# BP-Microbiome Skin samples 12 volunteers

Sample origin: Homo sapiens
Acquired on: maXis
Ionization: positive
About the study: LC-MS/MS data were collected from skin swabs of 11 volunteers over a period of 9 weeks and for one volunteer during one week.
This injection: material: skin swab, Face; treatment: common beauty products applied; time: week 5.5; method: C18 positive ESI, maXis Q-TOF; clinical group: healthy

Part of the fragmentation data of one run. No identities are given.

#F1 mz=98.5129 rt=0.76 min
77.994[4%] 79.055[4%] 79.996[16%]
87.004[50%] 89.011[13%] 96.009[100%]
97.008[17%]

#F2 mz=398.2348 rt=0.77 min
113.060[14%] 174.991[14%] 199.029[17%]
243.063[16%] 257.084[13%] 297.120[13%]
333.150[19%] 335.166[23%] 337.181[18%]
337.208[22%] 355.193[33%] 356.194[25%]
357.205[66%] 359.249[13%] 361.343[13%]
368.708[14%] 375.218[100%] 376.219[39%]
392.234[14%] 393.228[42%] 395.229[18%]
398.234[24%]

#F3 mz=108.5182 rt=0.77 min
88.023[72%] 90.951[78%] 95.032[99%]
96.006[34%] 98.017[91%] 99.951[48%]
100.034[100%]

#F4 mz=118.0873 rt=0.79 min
115.900[16%] 118.087[100%]

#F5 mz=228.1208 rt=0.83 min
74.883[9%] 105.034[5%] 106.993[6%]
149.057[7%] 153.057[4%] 154.850[2%]
181.006[3%] 188.035[7%] 189.012[6%]
192.044[1%] 193.004[3%] 210.164[6%]
211.098[5%] 225.972[3%] 226.208[2%]
228.121[100%]

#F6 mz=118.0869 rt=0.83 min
78.214[3%] 99.078[38%] 118.088[100%]

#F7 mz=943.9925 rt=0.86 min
229.124[38%] 290.056[26%] 335.987[25%]
387.872[34%] 393.882[28%] 434.995[23%]
436.958[20%] 439.180[28%] 475.903[30%]
497.071[35%] 542.927[26%] 544.164[29%]
607.833[21%] 623.266[25%] 739.063[37%]
748.932[23%] 764.561[19%] 791.827[17%]
798.987[28%] 801.034[28%] 879.651[34%]
943.985[100%]

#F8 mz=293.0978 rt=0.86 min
114.054[25%] 132.066[57%] 160.067[43%]
164.057[26%] 175.173[14%] 179.975[25%]
215.876[30%] 221.127[49%] 248.104[25%]
260.123[37%] 274.161[27%] 293.102[100%]

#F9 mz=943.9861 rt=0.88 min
228.126[20%] 330.999[18%] 433.242[16%]
471.995[18%] 568.868[12%] 580.845[13%]
627.347[21%] 628.831[11%] 720.808[15%]
736.234[11%] 739.041[11%] 799.335[15%]
805.169[20%] 834.050[23%] 845.647[11%]
848.674[12%] 849.218[11%] 849.954[12%]
876.870[14%] 913.777[11%] 923.049[18%]
943.991[100%]

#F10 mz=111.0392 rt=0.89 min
88.024[80%] 97.029[88%] 99.009[88%]
100.034[100%]

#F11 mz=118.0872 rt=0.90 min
93.035[17%] 99.049[14%] 99.941[12%]
118.088[100%]

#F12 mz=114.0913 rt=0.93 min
97.066[39%] 114.093[100%]

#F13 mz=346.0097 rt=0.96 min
112.099[67%] 140.069[100%] 142.171[8%]
174.020[81%] 187.055[44%] 215.068[55%]
228.123[51%] 230.049[53%] 260.057[63%]
261.024[27%] 278.059[40%] 303.047[62%]
303.193[36%] 306.034[56%] 328.087[58%]
330.164[78%] 344.190[49%]

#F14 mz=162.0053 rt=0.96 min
125.989[64%] 128.077[71%] 139.977[69%]
143.990[73%] 152.068[100%] 162.003[67%]

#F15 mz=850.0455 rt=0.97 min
228.126[43%] 247.931[35%] 248.918[39%]
252.020[42%] 299.930[61%] 320.928[36%]
362.928[35%] 375.041[52%] 476.172[40%]
563.969[38%] 583.973[35%] 644.047[57%]
652.916[72%] 659.046[46%] 693.971[45%]
710.962[40%] 720.146[46%] 757.727[39%]
808.003[100%] 808.116[50%] 810.033[47%]
823.805[41%]

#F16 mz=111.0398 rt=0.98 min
75.043[44%] 87.003[40%] 88.022[15%]
97.028[85%] 99.015[100%]

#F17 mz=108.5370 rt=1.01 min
90.948[14%] 98.512[100%] 100.112[13%]

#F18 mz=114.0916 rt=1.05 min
95.085[34%] 97.070[51%] 114.093[100%]

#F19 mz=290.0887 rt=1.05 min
160.056[32%] 162.880[55%] 178.036[48%]
208.206[43%] 209.150[54%] 214.075[42%]
225.187[17%] 266.917[45%] 290.087[100%]

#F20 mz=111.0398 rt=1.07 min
74.974[64%] 87.008[59%] 97.029[97%]
99.019[100%]

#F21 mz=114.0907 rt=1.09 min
79.019[41%] 96.080[37%] 114.089[100%]

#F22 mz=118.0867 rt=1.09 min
117.073[22%] 117.961[17%] 117.981[26%]
118.086[100%]

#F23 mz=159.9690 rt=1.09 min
97.968[50%] 113.960[35%] 113.980[40%]
118.071[60%] 131.976[46%] 141.961[29%]
143.992[45%] 148.973[26%] 159.966[100%]

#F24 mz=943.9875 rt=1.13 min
332.843[19%] 413.031[9%] 486.118[13%]
585.036[18%] 594.949[4%] 630.877[9%]
689.929[7%] 850.783[12%] 856.050[12%]
897.410[7%] 943.995[100%]

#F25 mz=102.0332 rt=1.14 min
89.231[29%] 90.263[43%] 91.352[25%]
97.029[100%]

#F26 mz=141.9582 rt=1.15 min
123.945[87%] 125.060[100%] 125.107[75%]

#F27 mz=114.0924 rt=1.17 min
85.065[56%] 114.092[100%]

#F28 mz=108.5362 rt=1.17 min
89.503[47%] 96.012[53%] 97.515[53%]
98.016[58%] 98.512[100%]

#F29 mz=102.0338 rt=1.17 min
88.023[79%] 97.027[100%]

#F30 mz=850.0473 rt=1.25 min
156.008[11%] 207.959[21%] 208.972[26%]
216.947[17%] 234.971[15%] 486.990[21%]
633.926[13%] 666.030[15%] 675.989[21%]
702.137[14%] 704.030[16%] 715.373[23%]
743.820[12%] 768.738[19%] 807.989[100%]
808.049[18%] 808.108[16%] 809.014[14%]
837.809[18%] 847.307[16%] 847.937[15%]
850.036[34%]

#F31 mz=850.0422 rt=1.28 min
206.997[50%] 319.932[44%] 388.973[30%]
393.128[41%] 440.017[32%] 451.944[35%]
524.602[29%] 526.872[37%] 547.164[38%]
550.830[30%] 636.717[29%] 664.708[37%]
675.972[45%] 676.967[43%] 692.688[40%]
730.226[32%] 775.865[33%] 786.945[34%]
807.993[100%] 808.053[50%] 808.971[53%]
850.043[38%]

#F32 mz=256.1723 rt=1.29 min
149.138[36%] 239.147[100%] 241.151[44%]

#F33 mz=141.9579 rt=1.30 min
90.529[100%] 99.532[40%]

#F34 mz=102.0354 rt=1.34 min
88.027[100%] 97.027[58%] 99.531[87%]

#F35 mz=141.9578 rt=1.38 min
97.066[100%] 99.043[58%] 102.034[94%]
111.038[76%] 124.963[62%]

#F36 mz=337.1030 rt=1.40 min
137.053[10%] 151.103[100%] 156.885[51%]
193.026[49%] 198.886[98%] 239.149[51%]
278.954[68%] 280.151[43%] 282.976[56%]
295.895[78%] 314.931[49%] 315.044[44%]
320.280[75%]

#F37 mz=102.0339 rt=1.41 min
79.021[45%] 88.023[100%] 88.921[10%]
100.012[21%]

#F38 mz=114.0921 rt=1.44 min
96.080[15%] 114.091[100%]

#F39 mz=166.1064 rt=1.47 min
103.973[43%] 120.977[76%] 125.985[61%]
130.092[56%] 131.071[44%] 148.028[41%]
149.057[54%] 151.098[100%]

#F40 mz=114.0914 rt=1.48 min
104.089[19%] 114.092[100%]

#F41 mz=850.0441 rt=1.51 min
173.988[20%] 231.008[7%] 248.997[9%]
249.053[31%] 297.933[36%] 299.923[28%]
320.889[28%] 329.244[25%] 359.935[34%]
530.890[11%] 533.955[28%] 541.973[40%]
543.974[23%] 561.000[15%] 563.966[30%]
583.973[23%] 678.157[52%] 807.545[20%]
808.001[100%] 808.087[38%] 809.006[40%]
850.044[74%]

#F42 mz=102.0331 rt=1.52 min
88.025[100%]

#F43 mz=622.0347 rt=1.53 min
183.952[29%] 273.079[36%] 331.947[25%]
356.778[8%] 393.968[33%] 395.659[11%]
397.210[8%] 413.972[42%] 414.948[21%]
414.992[7%] 540.830[27%] 540.996[28%]
560.021[19%] 565.998[24%] 586.021[26%]
622.032[100%]

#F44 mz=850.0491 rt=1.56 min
147.938[16%] 158.966[34%] 183.949[20%]
342.935[17%] 359.957[21%] 431.935[13%]
493.081[27%] 589.119[19%] 607.980[17%]
618.900[26%] 636.983[20%] 644.884[21%]
675.979[30%] 693.986[24%] 728.765[15%]
729.141[30%] 730.113[15%] 803.634[17%]
808.002[100%] 808.132[20%] 809.007[21%]
850.045[65%]

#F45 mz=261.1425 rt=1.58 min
132.106[33%] 133.104[40%] 151.074[29%]
152.116[28%] 170.092[23%] 193.120[20%]
198.113[26%] 202.073[30%] 215.138[30%]
244.112[22%] 261.140[100%]

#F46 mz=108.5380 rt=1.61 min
86.002[30%] 87.006[100%] 90.948[82%]
97.025[84%]

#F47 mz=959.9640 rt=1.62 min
123.019[15%] 247.891[11%] 257.098[13%]
338.118[7%] 593.151[9%] 599.086[11%]
663.944[9%] 694.992[8%] 716.980[7%]
729.383[9%] 750.760[11%] 767.195[6%]
791.379[9%] 801.444[10%] 907.789[9%]
911.116[12%] 943.984[10%] 944.992[9%]
954.912[10%] 957.997[13%] 958.115[8%]
959.969[100%]

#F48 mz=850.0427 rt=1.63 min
172.995[22%] 236.977[32%] 245.035[29%]
297.923[22%] 339.956[24%] 397.008[31%]
451.956[26%] 541.977[22%] 593.727[21%]
607.279[24%] 655.966[24%] 655.986[17%]
656.792[22%] 664.774[17%] 675.984[17%]
696.045[34%] 716.639[38%] 755.632[20%]
807.995[100%] 808.160[21%] 809.013[42%]
812.648[18%]

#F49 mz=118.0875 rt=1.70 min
85.235[28%] 118.086[100%]

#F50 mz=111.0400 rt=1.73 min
83.091[94%] 87.001[82%] 88.026[100%]
100.034[54%]

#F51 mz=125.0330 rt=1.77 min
101.029[88%] 113.035[100%]

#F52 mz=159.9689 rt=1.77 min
96.088[50%] 108.918[41%] 113.094[21%]
113.965[34%] 121.963[12%] 141.100[38%]
141.868[8%] 159.968[100%]

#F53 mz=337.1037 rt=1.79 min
194.038[100%] 228.090[46%] 236.207[57%]
252.895[43%] 264.973[39%] 292.026[70%]
311.058[64%] 312.020[34%] 321.245[42%]

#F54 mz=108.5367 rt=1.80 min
89.962[22%] 97.517[45%] 97.948[8%]
98.044[10%] 98.513[100%]

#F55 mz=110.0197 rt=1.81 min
79.019[84%] 87.005[100%] 90.915[20%]
96.010[85%] 97.031[89%] 99.015[100%]
110.021[88%]

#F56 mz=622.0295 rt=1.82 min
164.957[16%] 227.994[34%] 248.918[34%]
249.110[27%] 266.853[9%] 274.928[15%]
283.910[23%] 287.937[21%] 330.196[38%]
398.947[25%] 417.190[27%] 465.350[25%]
475.998[11%] 517.143[26%] 577.085[23%]
584.064[13%] 622.030[100%]

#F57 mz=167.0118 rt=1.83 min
84.960[32%] 86.045[45%] 112.079[30%]
124.084[28%] 125.103[41%] 125.987[43%]
130.033[44%] 130.980[14%] 148.975[36%]
149.077[36%] 151.095[100%] 151.118[20%]
162.008[34%]

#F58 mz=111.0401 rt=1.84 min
87.005[100%] 92.962[75%] 98.900[32%]
98.924[35%] 99.017[79%]

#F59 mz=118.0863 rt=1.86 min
87.396[8%] 118.086[100%]

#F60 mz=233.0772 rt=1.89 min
80.948[39%] 110.070[57%] 120.080[34%]
137.095[43%] 153.936[31%] 217.140[40%]
233.077[100%]

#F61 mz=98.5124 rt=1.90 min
88.022[50%] 90.527[88%] 98.513[100%]

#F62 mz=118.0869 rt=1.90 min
75.085[4%] 118.086[100%]

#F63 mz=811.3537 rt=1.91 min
110.072[33%] 212.102[21%] 241.077[18%]
249.113[20%] 261.149[22%] 268.099[24%]
287.135[20%] 413.176[19%] 423.880[32%]
504.799[32%] 508.253[32%] 537.248[27%]
586.733[19%] 607.083[18%] 643.547[22%]
665.281[25%] 701.553[24%] 738.695[29%]
752.984[30%] 754.130[35%] 794.374[26%]
811.364[100%]
